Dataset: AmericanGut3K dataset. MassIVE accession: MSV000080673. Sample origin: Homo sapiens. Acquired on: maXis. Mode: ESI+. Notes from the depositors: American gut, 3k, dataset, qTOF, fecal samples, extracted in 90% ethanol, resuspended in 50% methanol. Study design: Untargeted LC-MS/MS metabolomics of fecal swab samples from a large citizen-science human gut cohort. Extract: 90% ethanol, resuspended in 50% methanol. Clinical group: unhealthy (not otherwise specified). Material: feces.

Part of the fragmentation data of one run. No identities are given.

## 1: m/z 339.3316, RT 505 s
83.0860:100 95.0836:89 97.0996:54 114.0903:56 122.1046:46 123.1160:43 137.1305:90 140.0670:46 140.1147:62 142.1215:80 149.1308:64 156.1410:52 179.1809:48 209.1823:46 212.2445:62 235.2403:59 279.2573:43 282.2762:46 288.8199:54 321.3157:56 322.3216:56 323.1715:48

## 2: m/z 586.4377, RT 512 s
83.0844:61 87.0420:78 97.1013:44 101.0952:44 115.1122:43 117.0885:68 125.0974:45 146.1140:61 262.1821:51 283.2558:45 311.2923:60 312.2953:46 340.7237:38 447.3369:46 551.5220:38 558.0210:94 569.5031:43 582.8622:71 583.4067:89 583.8931:44 584.4753:39 584.9254:100

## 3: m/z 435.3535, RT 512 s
81.0306:2 85.1011:1 98.9834:100 100.9882:1 116.9918:6 147.1182:1 169.1894:2 177.1581:2 179.9965:2 181.9831:2 189.1106:1 194.9908:4 196.1507:2 197.0132:2 198.0058:2 215.9876:2 217.1921:1 247.0080:2 267.1737:2 282.2284:2 321.3563:2 433.2937:10

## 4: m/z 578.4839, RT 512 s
97.1005:13 173.1283:11 231.1650:11 279.2332:28 281.2370:11 293.2458:12 430.3847:11 463.3856:12 475.3795:21 523.4503:21 539.4406:19 541.4583:20 542.4570:19 557.4564:100 558.4630:23 559.4666:83 560.4796:41 561.4803:19 575.3699:11 575.4094:15 575.4669:37 576.4675:18

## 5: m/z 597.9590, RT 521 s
81.0300:75 85.0999:36 87.0420:57 112.0736:33 115.0816:32 115.1086:45 117.0904:78 138.0540:39 173.1523:100 175.1304:68 203.1247:51 231.1999:53 233.1734:41 243.1727:33 300.2740:41 339.3247:50 340.3425:65 347.2790:47 371.2444:65 444.2898:46 483.3575:32 596.3795:36

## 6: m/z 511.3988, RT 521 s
109.0989:8 117.0658:11 123.1149:9 130.0634:11 178.1122:10 195.1146:7 235.0744:7 253.2635:9 255.8814:10 283.2694:16 323.3154:14 337.2808:13 341.3518:7 367.2720:8 382.3289:7 455.2175:7 490.2096:11 493.4446:9 494.4216:7 508.5425:52 509.5417:26 511.4031:100

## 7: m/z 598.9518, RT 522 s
81.0304:58 87.0423:89 99.0780:54 101.0993:21 115.1080:29 117.0888:36 133.0910:32 173.1520:69 175.1307:32 214.1535:39 243.1758:39 272.1962:37 291.2333:28 303.3065:19 312.2784:19 348.3383:19 371.2277:34 417.3914:19 445.3171:33 579.4910:20 596.2999:20 597.4482:100

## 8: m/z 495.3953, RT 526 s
98.0930:9 98.9828:100 147.0634:6 155.0105:9 157.0978:6 161.1301:5 169.1924:6 207.1007:8 210.8795:6 267.1665:6 268.1558:5 281.0981:6 296.2230:6 301.0433:6 311.2892:8 350.2754:7 418.2124:6 435.3595:17 481.4291:7 492.4542:18 493.2285:7 493.4376:14

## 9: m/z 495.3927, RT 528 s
85.0992:6 95.0836:9 98.9829:100 99.1160:5 113.1321:5 116.9706:6 116.9930:12 133.0813:10 141.1469:7 165.1346:5 229.0493:6 247.2427:7 267.1734:34 283.1725:7 283.2639:5 285.9321:8 303.2048:6 435.3573:17 436.3511:6 457.3490:12 476.3162:5 492.4472:9

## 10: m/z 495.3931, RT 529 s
98.9835:100 100.9862:2 116.9942:8 125.1298:5 133.0981:2 165.1674:3 174.0811:4 177.1150:2 194.9959:4 242.1265:3 267.1697:17 277.0697:3 307.1295:3 325.2716:2 435.3684:11 436.3622:8 457.3413:4 478.4656:3 479.4415:3 492.3538:3 492.4504:6 493.4529:10

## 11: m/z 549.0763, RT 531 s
83.0888:10 101.0942:20 108.0880:20 117.0905:60 137.1076:15 165.0664:10 169.0986:10 171.0400:10 175.1334:100 198.9099:10 233.1728:52 287.9382:11 291.2160:31 306.1566:10 307.2496:11 312.2913:10 349.2552:12 426.3126:17 478.1247:10 494.0084:18 545.8832:9 547.3777:16

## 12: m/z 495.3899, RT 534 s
85.0998:3 98.9829:100 113.1330:3 133.0826:4 157.1156:3 171.1391:4 181.9389:2 260.2012:3 267.1687:30 268.1786:4 290.8252:3 314.0909:3 381.3415:3 435.3580:28 436.3690:3 457.3451:9 467.3867:4 492.4536:13 493.2113:3 493.4146:4 493.4602:4 493.5436:8

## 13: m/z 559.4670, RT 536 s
99.0774:13 107.0866:10 108.0849:20 117.0899:56 119.0835:9 121.0993:20 124.0865:100 126.0643:9 133.0988:12 157.1085:10 175.1319:18 186.1242:14 233.1779:14 247.1603:9 253.1891:11 273.1770:14 363.3320:15 430.4804:8 541.4739:8 557.3638:8 557.4565:23 559.4679:86

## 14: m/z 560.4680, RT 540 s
117.0892:10 124.0859:85 125.0707:10 125.0882:12 203.1779:10 223.1497:9 233.1762:11 256.1237:9 263.2054:9 282.2760:82 299.3028:19 301.0400:9 305.2480:9 309.3294:14 310.3095:100 314.2015:9 327.3383:11 515.3273:17 515.8938:9 541.4627:11 554.3781:10 557.4539:14

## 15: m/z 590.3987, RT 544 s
87.0407:13 117.0921:10 210.1770:8 258.8963:9 267.1787:9 269.0431:11 273.1954:10 302.7067:8 307.3192:11 310.3101:17 327.3318:8 340.7418:11 402.7627:10 419.1126:14 420.1381:10 574.2685:8 587.4165:9 587.4489:9 587.4876:10 587.5480:100 588.3187:8 588.5483:28

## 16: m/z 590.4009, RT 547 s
87.0385:6 100.0837:6 123.0782:5 147.1074:6 149.0485:6 158.1324:7 175.1382:6 190.9000:7 210.8871:6 215.1458:5 245.1764:5 303.2189:8 310.3150:16 311.3138:5 379.7527:6 398.3406:6 409.2683:6 420.1197:5 587.5479:100 588.3898:10 588.5541:35 590.3987:42

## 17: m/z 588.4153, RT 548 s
99.0841:30 103.0742:24 117.0896:36 186.1277:24 233.1743:28 241.9384:25 247.8196:30 285.9453:42 306.2129:40 308.9312:25 311.2911:44 359.2427:31 423.1692:27 495.9852:26 558.0164:43 559.0275:32 582.3829:24 585.4832:28 585.5458:33 586.0461:100 586.4054:26 588.4233:30

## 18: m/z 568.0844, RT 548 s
108.0838:2 115.0754:3 117.0898:16 157.1178:2 175.1313:4 204.1523:2 233.1724:4 281.2957:19 282.2782:100 283.2827:20 284.2856:3 299.3051:17 300.3056:7 309.2802:2 309.3262:13 310.3091:83 311.3120:23 327.3340:21 328.3346:3 565.4879:3 565.5646:73 566.5679:37

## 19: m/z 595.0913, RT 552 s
81.0299:19 87.0450:23 115.0741:15 117.0888:100 146.1121:35 156.9098:15 157.1216:15 175.1302:37 186.1230:48 195.1414:16 215.1421:14 233.1696:32 244.1655:24 255.1555:13 310.3105:73 312.2945:18 327.3338:15 427.2945:17 534.2703:11 576.5731:12 592.4641:11 593.5140:11

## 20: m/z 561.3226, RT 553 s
124.0864:36 173.1133:7 175.1355:13 249.1978:6 281.2926:19 282.2776:92 283.2867:14 297.2961:8 299.3039:11 309.3312:9 310.3123:100 317.1706:6 327.3316:9 346.2910:10 349.2510:7 511.2660:7 543.4771:9 545.3641:6 558.4188:6 559.3721:81 559.4750:9 561.3300:66

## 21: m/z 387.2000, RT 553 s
86.1009:6 89.0528:8 119.0831:6 129.1091:6 205.1903:6 283.1568:7 284.8179:5 285.1606:6 322.3167:5 340.3480:5 341.2003:12 351.0509:7 385.1062:4 385.1943:7 385.2555:25 385.3480:7 387.1986:100

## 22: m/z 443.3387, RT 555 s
112.0441:10 125.1302:10 139.0768:13 177.1572:9 184.0728:12 187.1442:11 203.1804:9 205.1179:8 235.1378:10 239.1481:13 307.3071:7 341.1903:7 345.2054:8 351.1893:9 397.2668:14 399.2263:13 427.3648:14 428.3643:10 439.2430:11 440.3188:7 440.4178:15 443.3363:100

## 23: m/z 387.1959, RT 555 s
137.0941:8 168.0777:7 191.1803:10 193.9221:8 225.1078:8 228.0120:7 339.3478:20 340.2871:7 341.1893:15 385.2568:57 385.2995:19 387.1969:100

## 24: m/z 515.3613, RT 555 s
90.0630:72 98.9854:53 135.0251:58 142.0265:53 172.1662:60 173.1254:58 177.0816:70 185.1548:77 193.1606:70 195.0988:58 201.1633:46 250.0675:58 258.2622:49 261.1719:79 277.1787:53 355.9053:81 379.3224:84 411.2685:65 426.9892:86 495.6916:53 512.4022:70 513.3848:100

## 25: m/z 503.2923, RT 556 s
117.0901:40 121.0974:30 154.1215:36 202.1794:53 215.1553:36 273.2154:27 295.1782:33 342.2040:33 375.3686:22 390.3269:47 412.2781:26 453.3387:26 455.7971:26 461.0143:23 466.0950:30 466.2768:25 500.4621:29 501.3268:69 501.4139:100

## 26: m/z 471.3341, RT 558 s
119.0807:6 126.0336:9 137.0039:10 147.1136:6 159.1379:6 198.1351:4 213.1600:11 227.2507:5 247.2488:7 275.2743:7 293.2529:5 335.2785:10 336.2701:9 407.1694:5 409.3536:4 426.2378:6 453.2977:4 453.4090:6 469.2993:13 469.3442:5 469.4492:4 471.3279:100

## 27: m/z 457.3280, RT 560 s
80.9458:47 119.0832:58 148.0635:47 188.0428:80 214.0586:40 289.1538:49 313.1402:38 368.3027:38 387.2498:56 397.1969:51 423.3264:36 454.3360:100 454.4308:36

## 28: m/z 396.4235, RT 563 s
99.0797:97 199.0804:100 200.1655:86 256.2611:92 280.1570:56 377.3163:78 394.1809:44 394.2669:53

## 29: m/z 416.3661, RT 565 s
79.0476:9 80.9464:7 119.0815:9 150.0652:25 151.0736:64 163.0699:10 169.1003:8 177.0891:6 189.0861:6 190.8821:8 191.1080:9 201.1255:9 205.1076:9 256.0706:11 412.4828:10 414.3259:8 414.4143:14 416.3623:100

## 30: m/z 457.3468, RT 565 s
81.0674:90 98.9842:100 201.0869:86 202.0375:79 217.1967:72 249.2578:100 277.8322:100 369.2298:59 415.2140:62 439.3898:62 441.3342:86 455.0207:66 455.2182:69 455.4254:76

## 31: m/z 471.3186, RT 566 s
98.9834:82 133.0828:88 163.1102:78 185.1297:53 191.1369:50 219.0572:100 264.1993:50 287.1354:45 380.1721:43 427.3051:58 468.2711:43 469.1520:48 469.2555:93 469.3103:48

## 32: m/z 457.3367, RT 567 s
107.0877:8 190.9034:6 201.1118:5 231.0750:4 271.2429:6 295.1293:5 454.3400:5 454.4274:5 455.4695:3 457.3381:100

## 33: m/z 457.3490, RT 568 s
171.0083:5 173.0205:7 187.1483:5 205.1112:9 283.2286:8 289.1581:7 300.0045:5 397.3047:4 411.0378:6 414.9779:6 436.3842:4 454.3459:8 454.4159:5 455.0665:7 455.2863:4 455.3249:8 455.4049:7 455.4461:5 457.3439:100

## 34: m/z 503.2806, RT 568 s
95.0835:6 109.8754:9 228.1082:5 243.1986:6 338.2772:7 341.1964:4 359.2050:7 372.2833:9 379.2824:5 411.2625:8 412.0602:6 457.2744:7 459.3620:5 484.3593:7 488.4396:4 500.3945:4 500.4851:6 501.2769:9 501.3436:13 501.4763:5 501.5101:4 503.2815:100

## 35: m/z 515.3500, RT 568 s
159.1099:6 226.1286:8 256.2635:11 274.2077:14 274.2753:9 278.8097:6 283.2561:7 289.1420:5 290.8317:8 295.2139:8 323.2499:11 347.1844:7 469.3089:20 469.4176:7 482.3792:8 505.3829:9 512.2675:11 512.4084:7 512.5084:19 513.3465:19 513.4279:14 515.3536:100

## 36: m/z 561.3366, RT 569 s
98.9777:7 124.0865:81 165.0881:20 201.1632:8 236.2348:7 249.1847:10 282.2814:33 284.2972:8 290.1447:7 309.3250:10 310.3123:32 427.7725:9 469.3205:10 515.2074:7 515.3233:20 532.1431:8 558.3694:7 558.5416:8 559.3776:100 559.5247:15 559.6371:7 561.3369:71

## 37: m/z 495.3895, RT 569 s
85.1033:4 87.0437:5 98.9821:100 116.9908:5 140.0793:4 156.9965:4 196.2051:4 267.1712:36 271.1617:4 279.8190:4 310.3098:4 435.3578:21 436.3663:6 447.2199:6 453.3279:6 457.3433:5 492.4508:8 493.2316:15 493.3165:6 493.4229:5 493.5218:5 495.3824:4

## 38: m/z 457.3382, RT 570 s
100.9864:4 135.0269:3 175.1501:5 187.0350:7 190.9027:3 255.0969:3 266.2179:4 289.1485:7 325.2334:3 351.0417:3 366.2587:3 369.2195:3 410.4577:4 416.9947:6 426.2408:4 440.3210:3 454.3473:3 454.4502:3 457.3427:100

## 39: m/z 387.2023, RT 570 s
81.0908:3 97.0647:5 113.1360:6 151.1420:4 175.0426:4 186.0623:3 283.1537:3 339.2136:3 339.3386:3 341.1208:4 341.1931:6 342.1908:3 352.2319:6 360.0569:3 372.2408:3 385.0184:3 385.2569:18 385.2876:10 385.3476:12 387.1973:100

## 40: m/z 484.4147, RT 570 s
80.9468:4 87.0433:3 98.9855:3 100.0743:3 109.0984:3 175.1040:3 188.1454:3 189.1586:3 206.1211:3 218.1153:7 219.1219:3 256.2503:3 257.2585:3 384.3708:4 447.3370:3 481.4437:9 481.5147:100 482.2947:3 482.3964:5 482.4642:5 482.5204:40 484.4178:30

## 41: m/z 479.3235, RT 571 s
89.0398:4 95.0829:5 98.9825:100 118.0866:5 124.9345:7 155.0603:4 219.1295:4 228.2302:19 229.1195:4 241.2335:4 256.2627:26 257.2650:16 267.1696:23 268.1783:5 284.2883:6 311.1373:8 343.1984:5 344.3518:5 435.3629:22 436.3610:11 477.4318:8 479.3233:64

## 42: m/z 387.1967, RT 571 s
133.0809:4 136.0927:6 206.2001:6 225.0428:5 284.1570:5 304.9750:4 333.1389:5 341.1932:22 341.3500:4 343.1141:5 368.3339:5 385.2530:26 385.2845:19 385.3456:8 387.1972:100

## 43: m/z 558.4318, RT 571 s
87.0420:24 124.0856:100 125.0823:27 165.0938:11 203.1234:16 215.1640:9 226.1760:9 258.1783:9 279.2350:19 287.0184:8 293.1307:10 357.0906:8 373.2654:9 457.2705:9 495.5695:9 515.3188:33 536.3533:11 537.5051:10 555.4770:14 556.3718:37 556.4337:14 556.5192:26

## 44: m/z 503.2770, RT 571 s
89.0557:5 132.1032:6 184.0698:5 250.1558:6 311.2904:9 313.1767:4 325.1384:5 365.2848:4 381.2121:6 392.3374:6 399.1698:5 417.3130:5 429.3333:4 457.2926:8 469.2756:6 486.4061:6 492.2614:4 499.7041:4 500.4817:8 501.2481:4 501.3424:30 503.2840:100

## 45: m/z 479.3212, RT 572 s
80.9464:3 98.9824:100 124.9312:4 151.0970:4 162.1324:6 164.1081:3 199.1531:4 226.2186:6 228.2352:12 256.2725:7 257.2640:9 267.1706:21 284.2958:5 311.1447:5 363.0403:4 394.9570:3 410.3731:5 420.3598:3 435.3682:15 436.3702:4 477.4297:7 479.3259:34

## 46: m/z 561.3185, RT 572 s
81.0715:5 98.9805:7 117.0903:7 124.0359:8 124.0861:52 143.0029:6 158.1321:6 190.8920:5 281.2981:9 282.2799:19 299.3057:5 305.9404:6 310.3107:21 311.3101:6 431.2993:5 457.2869:7 520.3246:5 557.4819:6 558.5174:8 559.3813:100 559.5129:16 561.3259:83

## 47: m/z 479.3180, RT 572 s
98.9835:100 116.9924:5 127.0283:4 137.1031:4 162.0061:3 189.0881:5 226.2184:3 228.2320:16 242.8685:3 256.2616:19 267.1712:23 268.1769:3 320.1496:3 364.1845:3 432.3452:3 435.3612:20 436.3695:7 476.1716:3 476.4069:3 477.3252:3 477.4304:6 479.3223:38

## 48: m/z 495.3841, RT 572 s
80.9704:12 86.0969:6 87.0426:9 98.9821:100 99.0747:8 116.9888:8 119.0893:14 133.0833:6 176.1403:7 187.1794:6 243.2865:6 267.1687:18 268.8773:8 282.8097:7 353.2245:7 435.3678:26 436.3567:8 453.3327:7 457.3457:19 487.8448:6 492.4459:10 493.2220:8

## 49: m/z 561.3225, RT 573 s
98.9805:8 124.0851:42 125.0891:13 146.0900:6 199.0648:9 203.1269:6 205.1550:6 217.1083:8 267.1708:6 281.2986:7 282.2732:27 293.7029:7 310.3053:15 327.3283:7 515.3201:7 515.3515:8 536.8704:7 558.5325:10 559.3804:100 559.4789:9 559.5271:12 561.3256:68

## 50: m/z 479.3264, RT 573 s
98.9826:100 100.9851:3 116.9902:4 118.0870:3 158.1094:3 174.0645:3 228.2315:11 255.2779:3 256.2594:11 257.2721:4 260.1267:3 267.1672:9 268.1771:6 285.1805:3 364.2964:3 435.3579:7 436.3565:3 447.8793:4 459.2813:3 464.4291:3 477.4146:7 479.3239:37

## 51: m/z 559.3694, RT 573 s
81.0294:21 87.0415:16 98.9822:17 120.0844:18 124.0843:100 138.0547:15 155.1127:21 183.1046:15 193.1295:16 203.1367:31 206.1748:20 227.0540:18 257.2490:16 267.1758:17 280.8812:17 361.3775:15 494.0015:16 515.3130:31 556.4285:24 556.4916:18 557.3260:16 557.3887:53

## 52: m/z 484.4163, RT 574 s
87.0593:9 89.0575:15 98.9840:14 109.0991:8 133.9648:10 151.0726:7 215.1292:8 216.2008:6 219.1264:6 228.2290:7 249.2205:7 256.2635:10 391.2273:11 439.4201:7 467.4265:6 480.5034:8 481.4337:15 481.5209:100 482.2941:6 482.4393:6 482.5163:48 484.4165:40

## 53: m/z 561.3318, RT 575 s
87.0426:13 124.0859:35 125.0708:6 172.0988:7 243.1540:8 282.2734:13 285.1772:8 291.2102:7 296.2891:5 299.3063:5 310.3085:23 412.2754:6 439.2250:6 515.1167:6 515.3172:14 528.4872:6 558.5200:12 559.1354:5 559.2653:7 559.3784:100 559.4726:11 559.5227:27

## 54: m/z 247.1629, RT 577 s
122.1010:5 123.0789:5 124.0857:100 125.0836:8 148.0858:11 165.1103:11 206.1450:6 247.1613:8

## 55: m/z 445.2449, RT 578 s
85.1004:5 95.0844:4 109.0968:6 147.0708:6 163.1440:7 241.1922:4 369.2287:6 378.3370:3 399.2326:15 442.3516:7 443.3239:32 443.4296:6 445.2416:100

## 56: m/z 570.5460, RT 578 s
81.0679:10 117.0941:13 135.9867:7 145.1038:7 157.1153:8 181.8945:6 234.1729:6 254.2526:8 266.2766:21 268.2717:7 282.2972:12 284.2892:38 311.3097:7 313.2959:7 326.3069:7 534.5303:15 541.3318:9 552.5399:35 553.5345:13 567.3608:7 568.5711:22 570.5500:100

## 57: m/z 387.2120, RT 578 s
97.0631:16 183.0625:14 218.0929:14 251.0077:18 252.9669:20 295.1849:11 313.3191:10 339.3513:18 340.2567:9 341.1920:21 342.1797:10 385.1914:16 385.2540:100 385.2931:37

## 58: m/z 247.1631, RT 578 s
124.0040:7 124.0852:100 148.0843:9 165.1084:7 204.0779:9 205.1053:7 245.1260:7 247.1660:26

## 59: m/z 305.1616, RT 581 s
79.0554:100 288.1093:83 303.1026:83

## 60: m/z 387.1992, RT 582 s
128.1026:4 149.1337:3 169.1177:6 170.0820:4 249.1679:4 283.1407:4 341.1959:22 371.1258:3 371.2201:4 371.9640:4 384.2780:4 385.1975:3 385.2529:18 385.2890:3 385.3215:8 387.1956:100

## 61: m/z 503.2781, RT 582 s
99.0789:6 217.1944:5 242.2832:7 256.2390:10 303.3052:6 358.1832:6 400.2392:6 437.3704:4 457.2804:14 458.2842:8 497.2902:5 500.2613:6 500.3301:6 501.3172:8 501.3332:11 501.3784:8 501.5092:11 503.2794:100

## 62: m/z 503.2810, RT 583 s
102.0918:6 149.1286:5 222.0641:13 242.1095:8 263.1973:5 291.2784:6 349.2604:6 353.2213:8 356.1959:13 389.3782:7 399.2235:9 439.4025:7 457.2685:18 500.3568:5 500.4290:5 501.3420:18 501.5184:5 503.2822:100

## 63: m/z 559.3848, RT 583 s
87.0427:6 98.9814:5 115.0750:6 123.1142:8 124.0843:16 206.1355:7 236.2342:6 247.1392:5 261.1619:5 273.1845:8 276.2608:6 283.2581:6 311.2963:8 312.2879:6 350.3082:6 487.3083:5 515.3146:14 516.2192:6 556.3695:9 556.5359:6 557.5072:7 559.3803:100
